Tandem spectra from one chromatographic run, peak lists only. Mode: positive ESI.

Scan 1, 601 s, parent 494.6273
mz, Abund
158.9627, 32
162.9940, 29
170.9666, 27
184.8811, 27
188.0993, 35
193.0865, 43
207.2086, 28
226.9491, 100
242.2796, 38
243.2719, 35
245.1129, 38
256.2606, 32
259.1234, 30
270.3113, 61
271.3169, 28
278.3151, 34
288.9167, 68
300.0753, 37
343.2814, 31
355.2571, 27
361.7518, 28
362.9322, 60
384.8144, 27
402.7487, 31
404.0120, 27
428.7392, 38
451.8073, 27
453.7767, 33
458.7040, 39
479.3503, 27
485.3390, 46
489.8087, 30
491.4045, 30
492.4425, 27
492.5368, 36

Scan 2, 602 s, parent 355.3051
mz, Abund
288.9194, 7
331.3102, 5
352.6589, 6
353.2352, 6
353.2802, 100

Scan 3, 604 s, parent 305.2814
mz, Abund
116.0325, 100
175.1450, 75
210.8194, 84
212.2262, 62
235.1249, 69
261.1387, 80
261.2095, 61
267.1002, 64
303.1479, 61

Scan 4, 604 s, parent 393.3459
mz, Abund
149.0206, 33
158.9608, 33
184.8806, 33
218.0209, 28
226.9473, 32
227.9413, 28
234.0792, 28
258.8568, 32
281.1642, 100
285.1596, 29
325.2761, 34
331.2623, 36
346.7802, 31
368.8188, 29
374.2820, 27
391.1955, 36
391.2945, 56

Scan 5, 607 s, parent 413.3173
mz, Abund
140.1308, 30
158.1862, 36
159.1112, 30
170.9973, 26
181.0682, 33
189.1702, 24
298.8791, 23
301.1392, 21
302.1385, 30
319.1415, 28
337.2736, 24
361.1338, 25
364.0673, 41
378.3939, 24
410.4695, 100
411.3044, 41
411.3479, 46
411.4336, 26
411.4733, 43

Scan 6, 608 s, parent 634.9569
mz, Abund
90.9944, 10
95.0524, 9
105.0658, 10
141.0679, 9
158.9654, 12
159.1165, 8
187.1420, 9
217.1549, 9
218.1268, 8
226.9491, 69
227.9515, 10
253.1597, 9
265.1877, 8
268.9642, 12
275.2350, 9
294.9373, 8
298.9105, 14
305.2410, 8
325.1721, 8
338.6901, 9
357.8962, 8
362.9247, 100
363.9220, 14
409.1562, 8
421.2785, 9
430.9102, 74
431.9271, 12
443.2756, 9
464.2572, 9
494.8784, 9
498.8985, 22
522.2417, 9
588.7358, 8
631.5900, 12
632.6772, 10
633.4127, 30

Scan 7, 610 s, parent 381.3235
mz, Abund
101.0013, 69
101.9858, 88
109.0613, 88
211.1321, 78
256.1299, 76
295.1001, 80
295.6919, 96
305.2374, 51
313.1898, 80
324.9539, 96
335.0814, 88
342.2863, 88
349.0731, 100
366.2325, 88
379.2633, 84

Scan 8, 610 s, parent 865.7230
mz, Abund
118.9670, 2
134.1252, 2
158.9593, 4
226.9502, 6
227.9598, 2
239.0851, 2
252.8734, 2
272.1600, 2
281.1646, 3
324.3478, 2
329.8337, 2
362.9289, 2
393.2073, 2
393.2959, 58
393.9194, 2
394.2969, 13
395.3130, 2
413.2536, 2
421.1731, 2
457.8560, 2
494.5597, 8
495.2970, 100
495.5714, 3
496.3026, 37
496.5662, 2
497.3017, 7
498.4759, 2
498.8958, 2
500.3930, 2
513.3199, 2
523.3759, 2
533.2437, 2
543.2316, 2
593.2998, 2
777.7941, 2
850.7009, 2

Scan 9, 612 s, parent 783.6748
mz, Abund
301.1389, 4
393.2961, 100
394.2990, 22
395.3018, 3
413.2646, 48
414.2668, 12
415.2684, 2

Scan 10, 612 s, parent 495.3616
mz, Abund
158.9614, 18
184.8863, 17
194.9688, 14
217.1346, 16
226.9486, 100
227.9626, 17
229.2326, 16
237.2205, 16
242.2842, 31
243.2839, 14
270.3121, 43
271.3100, 17
288.9182, 25
294.9426, 17
307.1603, 15
353.3811, 18
356.3131, 18
357.9983, 14
362.3763, 23
370.9170, 15
377.2302, 20
390.2603, 16
393.2922, 51
394.2997, 29
413.2697, 33
415.2585, 18
436.2347, 18
439.4249, 16
445.9998, 18
453.7955, 16
467.7594, 15
469.8107, 18
474.8327, 18
487.0851, 17
492.5871, 18
493.3202, 14

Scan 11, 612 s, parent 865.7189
mz, Abund
127.1080, 2
158.8606, 2
158.9635, 3
167.0284, 2
174.9478, 2
226.9474, 8
227.2480, 2
235.1252, 2
312.1653, 2
320.8512, 2
335.1251, 2
360.8661, 2
361.1838, 2
362.9202, 5
363.1383, 3
393.2958, 54
394.2962, 15
413.2621, 16
430.9109, 5
457.4553, 2
474.3152, 3
494.5719, 2
495.2964, 100
495.5763, 3
495.7507, 2
496.2987, 36
497.3014, 11
498.3055, 3
498.9070, 3
500.2590, 3
513.3049, 3
566.9012, 3
593.2654, 3
594.2596, 2
728.0518, 3
803.5938, 2

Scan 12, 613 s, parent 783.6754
mz, Abund
189.0135, 1
301.1385, 6
393.2955, 100
394.2988, 26
395.3005, 4
413.2631, 51
414.2673, 14
415.2690, 2

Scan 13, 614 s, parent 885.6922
mz, Abund
158.9625, 13
218.0738, 6
226.9508, 17
227.9502, 7
228.1456, 8
301.1498, 8
362.9207, 10
367.7759, 6
380.6586, 6
393.2813, 6
397.2027, 5
413.2587, 24
413.3254, 7
414.2592, 6
415.2708, 6
430.9111, 12
479.0527, 6
482.0721, 6
493.1917, 6
493.3730, 6
494.5639, 100
495.2919, 62
495.5674, 51
496.2972, 23
496.5687, 13
497.3228, 6
497.5840, 6
505.3640, 6
535.6028, 6
606.2839, 8
625.9661, 7
730.5609, 7
749.0645, 7
749.8655, 6
843.4462, 6
870.4279, 5

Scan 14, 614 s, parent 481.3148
mz, Abund
290.8206, 4
301.1388, 7
302.8184, 4
322.8897, 4
332.2919, 4
334.2722, 3
374.2011, 4
381.2879, 4
391.8853, 4
413.2643, 100
414.2233, 2
414.2659, 36
414.3579, 3
415.2636, 11
416.3862, 4
444.2984, 4
457.8207, 4
463.3610, 4
479.3281, 3

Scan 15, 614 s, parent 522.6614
mz, Abund
131.1610, 52
161.1263, 40
165.0508, 45
184.8862, 67
208.1059, 42
226.9467, 50
239.1062, 36
239.1463, 47
270.3108, 70
299.9713, 44
317.0262, 38
319.8962, 34
320.3805, 44
320.8656, 100
336.9196, 50
361.7511, 40
388.3043, 58
388.8535, 50
389.8550, 38
413.2590, 36
425.2505, 36
447.2782, 37
451.3713, 40
452.3733, 28
453.1611, 50
456.8442, 39
458.8267, 34
464.5188, 36
467.9915, 40
475.0666, 41
502.5316, 41
502.8752, 41
503.2546, 41
520.6055, 36

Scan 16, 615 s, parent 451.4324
mz, Abund
161.0278, 3
165.1173, 3
170.9995, 3
189.0145, 3
296.9179, 3
301.1319, 3
314.8434, 3
340.6857, 3
355.2541, 3
375.0566, 4
375.2763, 3
381.3115, 3
384.7668, 3
386.9915, 3
394.0556, 3
411.9268, 3
412.9009, 3
413.2644, 100
413.3598, 3
414.2673, 22
449.2997, 2

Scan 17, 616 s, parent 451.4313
mz, Abund
110.0671, 2
122.0538, 1
126.8968, 1
158.9579, 2
163.1128, 3
163.1407, 1
164.8510, 1
187.0299, 2
212.1881, 1
217.9176, 1
223.9438, 1
226.9413, 2
292.2236, 1
301.1610, 2
302.1463, 2
322.3171, 2
327.9769, 2
343.1618, 2
350.2068, 1
353.7654, 1
371.1659, 2
375.2806, 2
382.2984, 2
385.2227, 1
394.3115, 2
408.1614, 1
413.1386, 2
413.2630, 100
414.2659, 16
414.3329, 2
429.2567, 1
431.2736, 2
448.2848, 3
449.2044, 1
449.2408, 1
449.2841, 3

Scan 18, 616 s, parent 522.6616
mz, Abund
132.9837, 24
184.8813, 56
226.9413, 23
233.9174, 23
254.8785, 19
269.3195, 27
269.7214, 27
270.3061, 52
271.3255, 28
272.2837, 23
301.1255, 21
308.8936, 26
320.8572, 22
324.3500, 21
330.8488, 22
370.7203, 21
388.8533, 42
393.2870, 29
398.3134, 20
404.8267, 21
407.1326, 26
413.2543, 27
451.3701, 100
452.3676, 33
453.1812, 23
456.8282, 26
501.4333, 20
519.3607, 24
520.5735, 31
520.8223, 21

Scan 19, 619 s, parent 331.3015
mz, Abund
96.0818, 41
111.1140, 59
119.0842, 38
119.9306, 44
120.1574, 48
125.1343, 44
128.1424, 54
133.0892, 48
147.1196, 43
149.0938, 49
165.9164, 42
173.1255, 41
183.1745, 48
185.1733, 42
199.1458, 46
235.1344, 54
239.2389, 44
240.2189, 44
242.8823, 39
244.2086, 52
251.2634, 46
269.2243, 40
271.9366, 39
287.2313, 100
288.2438, 64
289.0147, 45
303.3015, 43
318.7584, 58
320.1244, 47
321.3146, 65
329.1737, 49
329.2397, 72
329.2888, 45

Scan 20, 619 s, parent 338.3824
mz, Abund
82.0010, 40
93.0700, 37
97.0951, 43
107.0831, 33
111.0784, 31
111.1266, 34
123.1142, 35
125.1299, 39
128.1041, 64
135.0001, 41
135.1132, 33
137.1454, 34
142.1244, 37
154.1695, 43
155.0728, 33
156.1313, 38
184.1702, 30
191.1716, 29
207.2027, 37
209.1900, 37
248.2532, 36
254.8412, 33
255.2545, 42
268.2581, 31
270.9757, 36
282.2755, 40
303.3020, 80
321.3138, 100
322.3183, 26
323.2122, 43

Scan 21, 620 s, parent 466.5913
mz, Abund
106.9535, 94
198.0689, 96
226.9483, 92
228.2244, 100
243.3015, 89
262.8436, 77
327.1535, 74
334.8119, 89
379.2280, 72
382.8374, 96
402.7927, 72
427.2727, 62
447.3844, 87
447.4222, 72
463.4951, 75

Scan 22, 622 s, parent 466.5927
mz, Abund
127.0139, 60
174.0119, 50
184.8892, 61
214.2525, 45
227.0831, 46
235.1254, 50
242.2500, 45
242.2725, 100
298.2988, 54
320.2304, 52
327.1317, 55
390.3746, 44
407.2589, 56
425.1569, 43
429.1842, 60
438.4161, 50
446.4249, 61
463.2636, 51
464.2606, 48
464.3484, 46
464.4072, 40
464.7770, 63

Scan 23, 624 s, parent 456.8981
mz, Abund
72.0135, 8
144.8492, 7
144.9786, 7
184.8801, 5
189.0199, 10
238.9769, 7
301.1422, 15
302.1295, 7
320.8628, 7
344.9013, 6
352.8271, 7
383.1168, 8
393.2982, 10
400.2829, 6
409.8172, 5
410.8527, 6
413.2647, 100
413.8557, 8
414.2638, 45
414.8767, 6
415.2693, 5
420.9025, 6
439.3784, 6
449.9211, 7
454.2759, 6
455.3261, 12

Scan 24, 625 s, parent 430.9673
mz, Abund
96.9206, 4
123.1186, 3
137.1244, 2
149.0889, 2
151.8183, 2
156.8052, 3
158.9647, 10
210.1382, 3
216.1122, 2
217.1580, 2
224.2544, 3
226.9497, 100
227.0979, 2
227.9528, 4
228.9543, 5
248.8902, 3
257.1851, 3
265.1426, 3
270.9003, 2
294.9442, 5
296.9971, 3
299.1379, 2
320.8604, 5
324.7275, 4
360.3218, 4
362.9203, 3
368.8460, 3
370.2694, 3
390.8700, 4
393.2944, 10
410.3346, 3
411.0026, 3
428.3477, 3
429.2427, 8
429.2851, 6
429.3130, 5

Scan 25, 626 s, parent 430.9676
mz, Abund
90.9793, 10
122.0586, 12
158.9595, 29
159.8581, 8
159.9613, 7
160.9698, 7
182.8970, 9
184.9945, 8
196.9218, 9
226.9470, 100
227.9468, 18
228.9523, 11
229.0788, 7
266.0569, 8
281.1176, 8
297.1891, 8
321.2292, 8
332.2742, 7
362.9144, 10
362.9409, 10
363.9284, 9
386.9212, 9
393.2939, 24
428.7227, 8
429.2341, 9
429.2868, 8
429.3257, 13

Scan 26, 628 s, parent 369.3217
mz, Abund
101.0601, 35
111.0447, 41
123.1119, 39
129.0511, 100
147.0544, 36
177.1555, 34
180.9400, 33
184.8895, 96
195.0271, 41
226.2109, 48
236.9415, 30
242.1816, 30
243.1035, 29
253.8603, 27
255.1354, 51
256.1264, 40
258.1211, 28
268.2630, 35
273.0437, 35
301.0998, 38
301.1735, 43
301.2034, 36
305.1612, 28
308.2635, 34
309.1728, 37
311.1971, 38
312.2110, 32
320.8472, 30
328.2664, 30
329.2408, 29
329.2877, 32
350.2567, 30
365.0257, 30
367.6657, 29

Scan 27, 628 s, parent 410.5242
mz, Abund
140.1405, 46
158.9648, 44
187.8289, 41
189.0173, 75
214.2466, 29
277.9197, 44
295.0758, 42
296.9010, 38
301.1415, 76
302.1522, 43
310.1114, 37
332.3286, 31
371.1597, 100
372.1561, 35
408.2739, 29
408.3085, 65

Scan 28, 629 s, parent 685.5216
mz, Abund
158.9569, 46
177.1107, 25
178.0523, 33
187.1505, 24
204.8858, 24
215.0691, 23
221.1123, 23
226.9472, 100
237.1161, 25
267.1529, 24
291.1100, 29
318.2436, 24
331.1436, 24
342.1760, 23
358.2209, 35
396.8825, 22
413.2437, 27
415.2509, 25
430.9146, 45
446.3367, 26
447.9240, 24
472.9052, 23
484.8436, 25
530.1093, 24
547.8201, 22
548.1556, 22
550.0446, 32
555.3649, 24
619.6199, 22
624.4351, 22
632.7236, 24
641.4147, 23
646.7539, 25
664.6301, 32
681.3669, 29
683.6399, 38

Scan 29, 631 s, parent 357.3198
mz, Abund
135.0024, 35
146.0978, 28
152.0489, 26
157.0994, 21
166.0728, 27
184.8863, 23
191.1743, 20
220.1039, 20
220.9434, 27
255.2480, 22
271.1396, 19
277.9828, 31
285.8629, 21
287.1779, 49
289.9052, 30
314.1939, 20
314.3494, 31
315.2040, 21
316.1995, 32
316.2650, 23
326.1890, 36
338.3352, 44
341.1197, 22
355.2801, 100

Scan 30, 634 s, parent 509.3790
mz, Abund
122.0963, 47
185.1142, 52
226.9516, 96
240.2256, 36
240.9975, 35
254.2861, 42
256.2641, 41
257.3007, 37
271.3205, 35
274.7904, 34
284.2976, 75
284.8416, 33
294.7964, 35
306.8957, 29
311.2595, 40
312.9825, 38
316.7935, 33
350.7827, 33
371.1575, 39
377.7455, 37
383.6796, 34
402.2901, 42
413.2626, 40
416.5098, 35
436.1569, 34
437.4589, 34
441.1885, 39
443.2185, 38
453.7888, 100
460.1680, 49
471.7812, 36
481.1961, 36
506.5544, 70
507.3637, 50
507.4027, 36
507.5699, 52

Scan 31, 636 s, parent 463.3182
mz, Abund
90.9756, 72
158.9536, 72
164.9182, 57
214.2496, 72
226.9511, 100
229.2327, 72
257.2619, 59
285.8531, 69
329.2375, 66
365.2847, 59
394.2815, 67
395.1277, 92
443.3141, 75
445.2775, 67
460.2611, 77
460.3905, 85
460.7819, 85
461.3413, 61
461.4104, 61

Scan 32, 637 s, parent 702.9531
mz, Abund
79.0029, 8
158.9609, 53
160.9729, 7
162.0986, 7
183.0485, 7
226.9506, 85
237.1170, 8
242.9327, 7
265.1468, 7
281.2354, 7
286.3116, 8
292.7736, 7
313.1301, 7
361.1245, 7
362.9227, 25
367.2016, 7
430.9096, 100
431.3694, 8
442.3477, 7
449.3746, 7
483.0320, 8
494.5609, 7
495.2606, 8
498.8977, 33
499.9035, 12
534.5880, 7
543.3767, 8
566.7089, 7
566.8952, 14
569.2941, 8
609.3931, 8
634.8787, 9
635.3411, 7
697.2542, 8
699.5844, 7
701.3755, 8

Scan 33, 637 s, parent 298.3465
mz, Abund
67.0407, 40
113.0763, 21
121.0999, 21
135.1093, 28
139.0709, 26
160.9704, 22
162.8953, 28
184.8886, 100
186.8884, 31
234.2356, 34
246.8729, 25
279.0999, 22
287.3127, 25

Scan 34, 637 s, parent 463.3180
mz, Abund
221.1128, 42
226.7539, 59
226.9503, 100
250.0730, 48
268.1108, 40
275.8177, 53
307.1474, 41
324.0475, 43
328.7834, 52
349.2339, 38
363.2760, 42
383.8475, 41
389.1378, 38
420.3086, 43
425.8108, 46
430.9313, 50
460.2751, 40
460.4886, 44
461.3199, 88
461.4825, 41

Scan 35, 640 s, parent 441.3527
mz, Abund
117.0880, 29
123.0769, 28
238.8999, 32
252.8818, 26
262.9051, 36
270.3115, 27
272.1439, 29
302.9718, 27
306.8953, 100
308.8877, 41
316.1595, 29
316.7472, 28
333.2988, 26
352.1183, 31
369.2597, 44
371.1540, 43
372.1801, 30
399.2652, 36
400.3281, 27
401.1090, 26
401.7989, 39
410.8622, 29
413.8166, 26
416.2658, 27
425.2969, 27
426.3073, 51
438.2874, 31
438.3377, 26
438.4976, 29
439.1462, 55
439.2280, 44
439.2829, 69
439.4819, 33
439.5134, 36
439.8264, 37

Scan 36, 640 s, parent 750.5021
mz, Abund
90.9719, 8
151.0373, 8
158.9610, 8
180.1407, 9
226.9485, 24
234.1500, 9
277.1378, 8
335.2020, 8
378.8912, 8
388.8507, 9
404.0643, 8
442.8705, 8
471.2277, 9
476.8873, 8
498.9164, 9
570.8140, 10
625.0026, 10
631.4431, 9
634.5628, 9
665.8753, 11
678.5959, 9
679.2856, 9
680.9986, 8
685.4194, 8
693.3769, 8
695.3519, 19
709.3821, 100
710.3805, 31
711.3819, 52
712.3932, 32
728.8160, 8
729.3964, 9
745.7913, 9
746.8582, 11
747.8496, 8
748.8636, 8

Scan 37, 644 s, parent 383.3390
mz, Abund
114.8758, 42
184.8864, 77
201.1338, 43
203.9097, 42
239.1004, 40
253.8541, 42
259.9409, 64
268.9777, 48
287.8858, 56
305.2345, 40
306.1602, 42
312.9432, 51
317.1189, 57
317.9204, 42
338.8335, 48
340.3605, 100
340.4034, 52
342.8646, 50
349.1325, 44
361.3126, 43
381.1838, 45
381.2149, 40
381.2499, 61
381.2870, 45
381.3280, 43

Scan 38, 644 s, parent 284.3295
mz, Abund
97.1010, 34
129.8787, 38
175.2112, 43
199.2021, 40
221.8646, 31
230.8780, 30
243.0127, 42
243.1306, 43
244.3082, 33
254.0476, 47
266.2839, 40
270.3373, 41
277.1010, 39
282.2737, 34
284.3295, 100

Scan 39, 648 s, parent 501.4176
mz, Abund
83.9098, 7
158.9600, 28
182.8890, 7
184.8842, 19
186.8858, 7
203.1023, 34
204.1052, 12
221.1131, 11
221.1624, 7
226.9493, 100
226.9864, 10
228.9554, 7
230.9202, 8
235.1291, 8
249.1450, 10
252.8733, 8
263.1612, 12
277.1800, 13
278.1797, 18
291.2081, 7
294.9464, 10
296.9971, 7
301.1724, 8
319.2249, 7
320.2288, 8
320.8574, 10
322.8651, 8
323.8637, 9
362.9260, 32
388.8503, 8
422.9473, 8
456.8354, 8
467.3333, 7
498.3377, 8
499.3068, 8
499.3670, 13

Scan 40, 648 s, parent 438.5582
mz, Abund
137.1314, 61
158.9610, 61
204.7916, 58
226.9469, 50
310.2762, 61
315.1517, 68
316.1482, 63
348.1623, 71
356.3619, 58
357.1347, 71
358.1526, 61
371.1639, 58
372.1638, 56
425.3043, 100
428.8376, 100
435.3470, 84
436.2056, 66

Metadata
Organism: Cyanobacteria
Acquired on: maXis
Study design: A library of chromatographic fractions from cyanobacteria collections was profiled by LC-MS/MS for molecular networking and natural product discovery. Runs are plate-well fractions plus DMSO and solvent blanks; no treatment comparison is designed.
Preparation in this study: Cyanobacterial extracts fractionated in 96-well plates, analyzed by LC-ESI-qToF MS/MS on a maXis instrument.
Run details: method: LC-ESI-qToF MS/MS, maXis
Project: Cyanobacteria
MassIVE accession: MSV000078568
